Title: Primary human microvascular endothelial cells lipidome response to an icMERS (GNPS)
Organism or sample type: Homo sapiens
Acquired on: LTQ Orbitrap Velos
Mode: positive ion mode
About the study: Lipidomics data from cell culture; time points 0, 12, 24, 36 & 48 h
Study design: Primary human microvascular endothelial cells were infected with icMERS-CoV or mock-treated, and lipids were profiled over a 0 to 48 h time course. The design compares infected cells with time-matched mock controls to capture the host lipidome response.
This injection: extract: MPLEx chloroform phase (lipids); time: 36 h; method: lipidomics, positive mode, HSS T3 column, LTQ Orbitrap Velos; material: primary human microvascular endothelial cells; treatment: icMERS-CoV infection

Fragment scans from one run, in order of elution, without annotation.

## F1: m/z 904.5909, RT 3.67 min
+++ (above 33% of base peak): 851.7292 869.4363 886.7462 887.5879
++ (8-33%): 323.3433 441.4191 501.3749 627.6263 643.3884 644.6637 687.5737 769.2534 776.9650 844.5211

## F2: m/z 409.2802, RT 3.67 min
+++ (above 33% of base peak): 391.2838 392.2405
++ (8-33%): 292.2060 293.2094 309.1929
+ (below 8%): 123.0477 174.2023 308.2478 333.2893 351.2957 361.3025 363.2493 373.2824 390.3584

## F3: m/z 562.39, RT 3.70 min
+++ (above 33% of base peak): 187.1678 376.3109
++ (8-33%): 171.1823 545.3876
+ (below 8%): 544.4088 553.8270

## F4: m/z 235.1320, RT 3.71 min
+++ (above 33% of base peak): 113.0865 217.1041
++ (8-33%): 167.0875 179.0428
+ (below 8%): 135.1567 149.1386 151.1200 161.1485 175.1889 177.1020 189.1546 193.1477 207.1619 218.1053

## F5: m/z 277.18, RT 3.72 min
+++ (above 33% of base peak): 221.0859 259.1877
++ (8-33%): 149.0920 203.0652 235.2965 249.2200
+ (below 8%): 155.0837 165.0708 201.1247 217.1973 219.1601 231.0921 241.2257 260.1913

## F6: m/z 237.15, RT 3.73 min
+++ (above 33% of base peak): 219.1316
++ (8-33%): 167.0637 177.1544 179.0858 209.0878
+ (below 8%): 121.0646 149.0689 161.1834 163.0923 181.0426 191.1369 193.0831 195.1292 201.2325

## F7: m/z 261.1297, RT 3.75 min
+++ (above 33% of base peak): 215.1457 243.1506
++ (8-33%): 135.1501 139.1522 149.1060 185.0382 197.1608 201.1360 203.1193 205.1356 217.1576 219.1937 233.1519 244.1436

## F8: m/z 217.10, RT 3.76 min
+++ (above 33% of base peak): 155.0150 173.1781 189.0925 199.0730
++ (8-33%): 98.0555 113.1055 138.1653 149.0116 156.1530 161.1848 175.1233 187.1269 198.2037 200.1543

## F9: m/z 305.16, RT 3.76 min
+++ (above 33% of base peak): 287.1464
++ (8-33%): 123.1457 149.1713 233.0545 245.2083 247.1494 259.1899 269.2801 277.2076 288.1931
+ (below 8%): 163.1959 261.2138 263.2572 273.2078

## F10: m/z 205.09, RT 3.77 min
+++ (above 33% of base peak): 135.1134 149.0523 163.1273 177.1084 187.1680
++ (8-33%): 137.1174 147.1562 159.1409
+ (below 8%): 95.1288 107.0785 115.0932 121.1545 145.1236 188.1906

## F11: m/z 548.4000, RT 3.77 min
+++ (above 33% of base peak): 171.1679 172.1462 173.1550 531.2733
++ (8-33%): 376.2883 377.2917
+ (below 8%): 154.1956 155.1850 378.4287 392.2812 393.2527

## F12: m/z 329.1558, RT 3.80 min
+++ (above 33% of base peak): 197.0974 255.0883
++ (8-33%): 123.1139 137.0517 181.0859 183.0934 195.1069 250.9997 253.0080 269.1626 311.2207
+ (below 8%): 139.0647 211.1217 239.1080

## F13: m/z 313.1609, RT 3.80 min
+++ (above 33% of base peak): 181.0495 183.0788 195.0952 255.1300
++ (8-33%): 123.0096 137.0247 197.1582 225.2359 239.1741 253.1239 281.1871 295.1483
+ (below 8%): 138.0618 231.2068

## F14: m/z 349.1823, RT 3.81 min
+++ (above 33% of base peak): 249.2378 289.1609 291.2648 331.2558
++ (8-33%): 221.1146 233.2051 235.2641 247.1496 261.1928 267.0007 275.1529 277.2914 317.2406
+ (below 8%): 203.1866

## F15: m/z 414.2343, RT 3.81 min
+++ (above 33% of base peak): 353.2098 356.1796 396.2704 397.2188
++ (8-33%): 223.1709 255.2440 281.1586 295.1647 332.1875 339.2986 340.2165 354.2582 355.2323 357.1795

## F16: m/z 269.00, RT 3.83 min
+++ (above 33% of base peak): 104.9919
++ (8-33%): 186.9952
+ (below 8%): 181.0833

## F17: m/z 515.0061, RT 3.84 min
+++ (above 33% of base peak): 186.9950 268.9979
++ (8-33%): 104.9918

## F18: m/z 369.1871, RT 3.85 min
+++ (above 33% of base peak): 197.1143 237.1119 287.1294 295.1744 309.1914
++ (8-33%): 105.1423 123.0251 137.0733 177.1062 179.1384 181.1375 183.1973 235.1638 351.2015

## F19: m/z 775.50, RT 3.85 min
+++ (above 33% of base peak): 398.2405 399.2438 400.2465

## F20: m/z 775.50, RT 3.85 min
+++ (above 33% of base peak): 398.3463 399.2877 400.2526

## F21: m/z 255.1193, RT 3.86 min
+++ (above 33% of base peak): 123.0394 137.0562 181.1212 237.2029
++ (8-33%): 138.1403 172.9987 187.0323 195.0877 197.0842
+ (below 8%): 140.1361 183.0813 209.2339 223.2388 238.1927

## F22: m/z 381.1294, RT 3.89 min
+++ (above 33% of base peak): 299.1481 321.1731
++ (8-33%): 193.0612 207.1779 209.0623 223.1684 233.1773 249.1647 263.2460 293.2000 307.2056 323.1903 349.2802 363.3689

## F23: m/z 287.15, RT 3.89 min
+++ (above 33% of base peak): 164.9200 204.9125
++ (8-33%): 139.0726 155.0675 166.9159 213.1094 255.1200
+ (below 8%): 137.0572 183.0626 195.0993 197.0780

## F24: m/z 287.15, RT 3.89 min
+++ (above 33% of base peak): 137.1545 139.0638 155.1457 197.1716 204.9287 213.1195 255.2277 269.2314
++ (8-33%): 123.1391 195.1246 215.0636 229.1891 243.2220 270.1923

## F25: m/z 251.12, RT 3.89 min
+++ (above 33% of base peak): 193.0832
++ (8-33%): 205.1212 233.1161
+ (below 8%): 123.0413 123.0802 128.9530 149.0594 163.1093 178.0855 191.1430 233.1528

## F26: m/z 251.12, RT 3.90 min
+++ (above 33% of base peak): 193.0792 233.1174
++ (8-33%): 123.0740 175.1288 209.1149 215.2350
+ (below 8%): 117.1515 129.0512 163.1602 177.1000 181.1756 191.1765 195.1446 205.1823

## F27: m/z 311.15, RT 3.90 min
+++ (above 33% of base peak): 311.1456
++ (8-33%): 123.0413 181.0832 237.1093
+ (below 8%): 164.9199 179.0673 193.0831 195.0985 223.1301 241.1404 251.1250 251.1616 253.1039 253.1404

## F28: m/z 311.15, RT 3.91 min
+++ (above 33% of base peak): 123.0429 181.1115 223.1606 237.1470 251.1771 253.1340 293.1754
++ (8-33%): 137.0704 139.0544 179.0844 193.1576 195.1351 241.0660 279.0931

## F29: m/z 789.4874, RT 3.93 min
+++ (above 33% of base peak): 398.2401 414.2351

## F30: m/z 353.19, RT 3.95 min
+++ (above 33% of base peak): 353.1952
++ (8-33%): 181.0831 221.1146 235.1300 279.1561
+ (below 8%): 123.0413 128.9532 164.9202 183.0625 193.0833 195.0990 271.1272 293.1718 295.1510

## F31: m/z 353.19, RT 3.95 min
+++ (above 33% of base peak): 181.1250 221.1456 235.1604 279.2033 293.2394 295.2044 335.2862
++ (8-33%): 123.0657 195.1476 237.1780 265.3022 271.1481 275.2705 321.2844

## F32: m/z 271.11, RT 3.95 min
+++ (above 33% of base peak): 128.9532 197.0781 271.1073
++ (8-33%): 123.0411 137.0569 138.0649 139.0726 181.0830 183.0623 197.1143
+ (below 8%): 104.9917 125.0207 140.1431 189.0491

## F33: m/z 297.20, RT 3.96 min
+++ (above 33% of base peak): 195.0986 227.1247 297.2025
++ (8-33%): 151.0723 165.0880
+ (below 8%): 181.0831 183.0623 265.1765

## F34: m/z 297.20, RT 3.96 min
+++ (above 33% of base peak): 227.0865
++ (8-33%): 195.1039 196.1084 279.2189
+ (below 8%): 165.1030 179.1493 181.1414 209.1726 223.1748 237.1627 239.1802 253.2754 261.2523 265.2162

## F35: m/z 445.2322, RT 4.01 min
+++ (above 33% of base peak): 181.0833 195.0990 239.1251 253.1407 313.1620 313.1979 371.2061 385.2556
++ (8-33%): 123.0417 137.0572 183.0630 237.1459 255.1551 311.1841

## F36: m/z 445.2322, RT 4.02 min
+++ (above 33% of base peak): 195.0996 253.2228 313.1302 371.2473 385.1895 427.2381 429.1068
++ (8-33%): 137.0635 181.1239 239.2120 255.1817 311.1953 329.2018 436.8238

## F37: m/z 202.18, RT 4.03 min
+++ (above 33% of base peak): 102.0693 185.0977
++ (8-33%): 62.0560 146.1226 184.1137
+ (below 8%): 74.0561 170.1892 174.1278

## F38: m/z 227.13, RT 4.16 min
+++ (above 33% of base peak): 169.0651 209.1490
++ (8-33%): 153.1984 167.1257 181.1523 191.1349 210.2115
+ (below 8%): 123.1456 127.1587 140.1425 163.1973 165.1920 195.1546 197.1310

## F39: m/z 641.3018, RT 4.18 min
+++ (above 33% of base peak): 624.3220
++ (8-33%): 340.0486 622.9355 633.2397
+ (below 8%): 551.8853 580.9129

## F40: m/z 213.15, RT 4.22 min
+++ (above 33% of base peak): 138.0998 195.0876
++ (8-33%): 139.1476 140.1282 153.0684 155.1328 177.1838 185.0979 196.2096
+ (below 8%): 123.1034 135.1432 149.0970 168.1829 169.1895

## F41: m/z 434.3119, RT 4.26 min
+++ (above 33% of base peak): 376.3483 416.1017 417.1843 425.9944
++ (8-33%): 323.0467 371.2695 389.2448 399.4601 403.8469 412.8726
+ (below 8%): 123.1178 284.2221 321.0020 405.8367

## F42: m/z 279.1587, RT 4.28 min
+++ (above 33% of base peak): 205.0219
++ (8-33%): 148.9884 261.1527
+ (below 8%): 203.2120 221.2402 223.1307 233.1931 243.2560

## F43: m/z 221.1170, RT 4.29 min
+++ (above 33% of base peak): 221.1167
++ (8-33%): 99.0436 149.0595 165.0543 193.1219
+ (below 8%): 135.0801 137.0595 151.0748 161.0959 175.1115 179.1064 193.0855 203.1063 203.1430

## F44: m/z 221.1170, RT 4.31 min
+++ (above 33% of base peak): 99.0488 133.0470 165.0024 203.1158
++ (8-33%): 149.1116 161.1190 162.9174 175.1830 177.1660 179.0934 193.1892
+ (below 8%): 135.1153 137.1067 204.0826

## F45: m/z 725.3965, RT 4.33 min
+++ (above 33% of base peak): 351.4170 708.3909
++ (8-33%): 340.0743
+ (below 8%): 672.6465 695.1282 706.9866 709.5486 717.1982

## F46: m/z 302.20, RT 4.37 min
+++ (above 33% of base peak): 102.1119 275.2011 284.1662 285.1587
++ (8-33%): 202.1532 239.1121 267.2576
+ (below 8%): 218.1805 227.2112 228.1437 241.1900 266.3165 287.3053 294.2770

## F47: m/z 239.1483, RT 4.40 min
+++ (above 33% of base peak): 133.0540
++ (8-33%): 89.0987 151.1115 177.1305 195.1337 221.1341
+ (below 8%): 222.2795

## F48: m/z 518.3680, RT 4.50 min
+++ (above 33% of base peak): 143.1176
++ (8-33%): 142.1587 143.1620

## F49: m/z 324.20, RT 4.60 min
+++ (above 33% of base peak): 255.1271 306.1524
++ (8-33%): 140.1692 152.1344 165.0978 193.1649 209.1332 211.1050 240.2237 253.2447 267.2077 279.3159 289.1483 307.1555

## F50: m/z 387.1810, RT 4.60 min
+++ (above 33% of base peak): 105.0695
++ (8-33%): 183.0625 255.1200 331.1299
+ (below 8%): 123.0413 171.1490 175.0152 181.0833 195.0989 313.1617

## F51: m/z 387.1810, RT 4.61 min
+++ (above 33% of base peak): 105.0792 281.0767 331.1418
++ (8-33%): 127.0129 171.1337 183.0901 195.0888 255.1387 263.0843 265.1258 313.1982
+ (below 8%): 119.0191 181.1109 369.2603

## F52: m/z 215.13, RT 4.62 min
+++ (above 33% of base peak): 97.0969 123.1172
++ (8-33%): 121.1078 155.2032 157.1920 181.1277 187.2183 197.1359
+ (below 8%): 109.1375 137.1415 139.1693 168.1546 179.1503 198.2080

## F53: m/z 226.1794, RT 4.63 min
+++ (above 33% of base peak): 180.1744 208.1692 226.1799
++ (8-33%): 163.1478 181.1583 198.1849
+ (below 8%): 95.0850 97.1006 107.0852 121.1008 124.1119 138.1275 173.1321 209.1533

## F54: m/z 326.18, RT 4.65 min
+++ (above 33% of base peak): 309.1264
++ (8-33%): 133.0668 221.0848 255.1838
+ (below 8%): 89.0587 177.1125 211.1517 256.2321 309.8459

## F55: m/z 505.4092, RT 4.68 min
+++ (above 33% of base peak): 130.1579 376.2888
++ (8-33%): 475.2412 476.2133 488.2880
+ (below 8%): 433.2293 462.3025

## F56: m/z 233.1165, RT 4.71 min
+++ (above 33% of base peak): 149.0595 205.1220 233.1170
+ (below 8%): 121.0280 187.1116 215.1062

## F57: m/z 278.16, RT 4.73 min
+++ (above 33% of base peak): 215.0381 260.1607 261.1462
++ (8-33%): 115.0662 125.0732 181.2184 192.1858 203.2053 204.2006 220.1303 221.1970 222.1431 232.2508 243.0635

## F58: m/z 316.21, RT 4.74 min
+++ (above 33% of base peak): 102.0602 216.1078
++ (8-33%): 100.1278 123.0785 176.1412 184.1476 281.1655 298.1913 299.1385
+ (below 8%): 253.3201 255.1420 260.0934 270.2238 284.1839

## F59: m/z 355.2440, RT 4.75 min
+++ (above 33% of base peak): 195.0747 241.1191 285.1183
++ (8-33%): 277.1570
+ (below 8%): 165.1175 209.0898 281.1808 309.2934 323.2526 337.1886

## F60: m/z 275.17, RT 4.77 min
+++ (above 33% of base peak): 58.9923 219.0683 257.1462 258.1097
++ (8-33%): 149.1372 153.1680 215.0797 217.1834 229.2383 233.1921 240.1913 247.1950
+ (below 8%): 140.1433 169.1862

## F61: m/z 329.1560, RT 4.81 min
+++ (above 33% of base peak): 183.0566 197.0140 255.1085
++ (8-33%): 123.0463 137.0259 180.9960 195.1327 251.0186 252.9765 269.2182 311.2148
+ (below 8%): 138.1251 237.1564 271.1741

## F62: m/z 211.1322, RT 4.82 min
+++ (above 33% of base peak): 147.1005 193.1331
++ (8-33%): 151.1345 165.1741 169.0959 175.1107
+ (below 8%): 109.0760 123.0614 127.0896 137.1030 149.0911 153.1239 183.2193 194.1707

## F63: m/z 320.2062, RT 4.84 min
+++ (above 33% of base peak): 185.1194 285.1264 302.2116 303.2196
++ (8-33%): 113.1235 123.1472 127.0964 139.1057 227.1137 235.1306 245.1020 267.1922
+ (below 8%): 167.1676 195.2040

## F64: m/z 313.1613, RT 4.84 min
+++ (above 33% of base peak): 181.0833 313.1613
++ (8-33%): 183.0625 195.0989 255.1201
+ (below 8%): 99.0911 123.0413 123.1169 137.0572 138.0650 140.1432 151.0727 239.1252 283.1154

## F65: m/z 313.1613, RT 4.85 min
+++ (above 33% of base peak): 181.0532 183.0492 195.0946 255.1089 295.1625
++ (8-33%): 123.1276 137.0545 138.1058 155.1075 225.1175 239.1099 253.1717 267.2275 277.2082

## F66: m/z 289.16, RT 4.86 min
+++ (above 33% of base peak): 271.1546 272.1267
++ (8-33%): 149.1497 167.1893 243.2792
+ (below 8%): 140.0928 161.1251 173.1417 215.2017 229.2286 231.1299 253.2536 254.1775 261.2602

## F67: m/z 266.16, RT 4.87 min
+++ (above 33% of base peak): 123.0804 128.1072 138.0924 149.0600 150.0632 156.1375 190.1073 192.1005 248.1241 248.1367 248.1623 249.1972
++ (8-33%): 134.1398 152.1497

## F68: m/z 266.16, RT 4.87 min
+++ (above 33% of base peak): 248.1207 249.1198
++ (8-33%): 206.2321 209.1364 230.1361 234.1644 251.1555
+ (below 8%): 123.1535 150.1372 167.1702 169.1820 208.2139 210.1148 220.2509

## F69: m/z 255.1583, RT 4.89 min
+++ (above 33% of base peak): 195.1375
++ (8-33%): 255.1553
+ (below 8%): 109.1009 123.1168 137.0959 139.0752 149.1322 151.1478 167.1427 181.0837 191.1426 193.1583 199.0959 237.1482

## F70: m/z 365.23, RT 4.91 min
+++ (above 33% of base peak): 320.2873 347.2242
++ (8-33%): 235.1978 249.1300 277.1645 291.2396 292.1727 295.2289 305.1914 307.2406 319.3467 321.2603 329.3014 348.2922

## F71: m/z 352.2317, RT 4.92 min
+++ (above 33% of base peak): 97.0495 113.0442 289.1186 334.2767
++ (8-33%): 101.1290 111.1328 123.1577 171.1519 179.1274 255.2234 278.1531 307.2885 335.3116
+ (below 8%): 131.1505

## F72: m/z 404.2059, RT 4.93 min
+++ (above 33% of base peak): 359.1653 387.2141
++ (8-33%): 256.2146 330.2501 341.1103 386.3382
+ (below 8%): 123.0632 197.1391 198.1583 255.1289 272.2067 329.2289 369.2838 376.3932

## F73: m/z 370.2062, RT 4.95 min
+++ (above 33% of base peak): 353.1597
++ (8-33%): 89.0408 133.0458 177.0721 265.0775 352.1635
+ (below 8%): 221.0643 309.1200 310.2632 314.1872 325.1808 361.7018

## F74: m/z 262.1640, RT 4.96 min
+++ (above 33% of base peak): 217.1252 227.0356 244.1954 245.1530
++ (8-33%): 95.1243 97.0495 109.1296 111.1432 113.1466 127.1299 139.1364 185.1817 204.1401 216.2015

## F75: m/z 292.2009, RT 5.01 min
+++ (above 33% of base peak): 209.2122 221.1215 274.2562 275.1873
++ (8-33%): 115.1537 131.0951 143.1302 210.1826 218.1801 222.2280 229.1846 234.2067 235.2626
+ (below 8%): 257.0340

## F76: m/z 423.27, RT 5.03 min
+++ (above 33% of base peak): 378.2644
++ (8-33%): 377.2618

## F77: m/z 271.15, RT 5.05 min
+++ (above 33% of base peak): 113.0742 253.1833
++ (8-33%): 123.0533 131.1135 139.0588 169.1801 171.1134 197.2234 211.1122 215.2018 225.1578 235.1849 239.1408 254.2147

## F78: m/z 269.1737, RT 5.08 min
+++ (above 33% of base peak): 251.1510
++ (8-33%): 195.1256 205.1572 209.1652 223.1977 233.1425
+ (below 8%): 123.0888 140.1167 165.0887 181.0566 189.1731 191.1502 207.1497 237.1386

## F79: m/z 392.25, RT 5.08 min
+++ (above 33% of base peak): 308.1960 374.2430 392.2531
+ (below 8%): 207.1127 290.1831 292.2016 307.1845

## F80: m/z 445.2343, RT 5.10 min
+++ (above 33% of base peak): 195.0988 253.1405 445.2394
++ (8-33%): 137.0570 181.0832 183.0624 237.1458 239.1251 255.1198 311.1823 313.1615 371.2038
+ (below 8%): 123.0413 385.2551

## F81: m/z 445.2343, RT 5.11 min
+++ (above 33% of base peak): 195.0745 253.1210 313.1594 371.1848
++ (8-33%): 137.1057 181.1086 183.0474 237.1671 239.1780 255.1490 311.2290 385.2332 427.2530 429.2498

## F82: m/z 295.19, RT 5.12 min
+++ (above 33% of base peak): 277.1980
++ (8-33%): 123.0990 137.1018 149.1575 157.0917 159.0915 179.1417 221.1676 235.1677 237.1567 259.1942 278.1684
+ (below 8%): 209.1336 219.1722

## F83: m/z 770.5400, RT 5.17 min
+++ (above 33% of base peak): 629.6617 740.5838 753.6407
++ (8-33%): 366.1180 377.2041 378.3613 393.9653 395.4706 398.4031 612.5499 712.6061 735.5748 739.5435 752.6057

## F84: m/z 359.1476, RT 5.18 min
+++ (above 33% of base peak): 91.0537 302.1855 303.1888
+ (below 8%): 105.0331 275.1771

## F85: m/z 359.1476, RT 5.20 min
+++ (above 33% of base peak): 251.0964 267.0620 302.1836 303.1958 341.1681
++ (8-33%): 91.0575 97.0063 126.9995 145.0278 231.1036 249.0581
+ (below 8%): 109.0636 219.1391 271.1323

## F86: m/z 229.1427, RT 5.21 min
+++ (above 33% of base peak): 96.1354 156.1107 169.1478 211.1259
++ (8-33%): 155.1208 183.1480 193.1332 194.1579 212.1866
+ (below 8%): 151.1147 170.9960 173.1404 187.1320 201.1187

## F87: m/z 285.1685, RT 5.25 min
+++ (above 33% of base peak): 123.0802 123.1165 137.0595 151.0750 151.1478 165.0907 183.0648 221.1516 239.1636 249.1458 267.1579
++ (8-33%): 95.0850 121.1007 163.0749

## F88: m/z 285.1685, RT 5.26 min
+++ (above 33% of base peak): 239.1809 267.1289
++ (8-33%): 167.0924 197.1035 221.2590 225.0623 249.1779 268.1953
+ (below 8%): 123.0837 151.1786 168.9752 183.1285 229.0957 243.1432

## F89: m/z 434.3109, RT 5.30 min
+++ (above 33% of base peak): 376.3512 389.2664
++ (8-33%): 399.2746 416.3200 417.2982
+ (below 8%): 99.1326 126.9873 181.1634 239.2438 346.2828 353.3223 370.8961 388.2227 392.2467

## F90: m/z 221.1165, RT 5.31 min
+++ (above 33% of base peak): 99.0436 221.1169
++ (8-33%): 165.0543 179.1063 193.1219 203.1064
+ (below 8%): 137.0594 139.0723 149.0594 161.1321 163.1114 175.1115 193.0856 203.1427

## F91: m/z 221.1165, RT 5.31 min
+++ (above 33% of base peak): 99.0527 203.1209
++ (8-33%): 161.0827 163.1233 165.0452 175.1233 179.1042 193.1514
+ (below 8%): 123.0774 125.0724 133.0572 149.0978 151.1597 177.0968
